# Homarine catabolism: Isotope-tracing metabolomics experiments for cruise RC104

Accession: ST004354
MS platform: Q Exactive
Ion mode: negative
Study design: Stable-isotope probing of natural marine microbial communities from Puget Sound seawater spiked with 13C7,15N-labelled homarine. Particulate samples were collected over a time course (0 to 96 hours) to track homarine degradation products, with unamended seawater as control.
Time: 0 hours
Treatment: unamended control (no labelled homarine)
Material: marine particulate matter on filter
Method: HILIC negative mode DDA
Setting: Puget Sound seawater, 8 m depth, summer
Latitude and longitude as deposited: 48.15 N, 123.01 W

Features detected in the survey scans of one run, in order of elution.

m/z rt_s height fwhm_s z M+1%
350.870 51 2.0e4 43 - -
211.786 51 1.5e4 62 - -
194.905 54 1.6e4 22 - -
212.361 54 1.4e4 22 - -
163.062 55 5.7e4 5 - -
113.034 55 1.7e4 26 - -
61.016 57 5.0e4 5 - -
334.896 57 3.9e4 64 - -
310.877 57 2.9e4 59 - -
160.948 57 2.3e4 81 - -
212.017 59 3.9e4 44 - -
272.018 59 2.2e4 95 - -
61.005 59 1.2e4 13 - -
121.028 60 2.8e4 23 - -
204.912 61 5.0e4 116 - -
98.035 61 1.8e4 5 - -
312.901 61 1.2e4 15 - -
138.066 63 4.5e4 8 - -
67.029 63 1.8e4 5 - -
107.037 63 1.6e4 25 - -
190.072 63 1.2e4 10 - -
187.062 63 1.2e4 9 - -
185.083 63 1.2e4 10 - -
122.035 64 4.2e4 9 - -
95.024 64 4.2e4 6 - -
76.987 64 3.4e4 4 - -
200.093 64 1.4e4 19 - -
228.069 65 1.8e4 195 - -
125.071 65 1.4e4 13 - -
141.000 67 8.1e4 12 - -
246.929 67 2.1e4 82 - -
416.841 67 1.6e4 56 - -
188.092 68 2.2e4 11 - -
95.984 68 1.8e4 56 - -
222.914 68 1.3e4 15 - -
156.942 69 1.7e4 134 - -
144.974 71 6.1e4 271 - -
138.030 72 1.2e4 16 - -
211.279 73 5.5e4 17 - -
212.874 73 5.4e4 11 - -
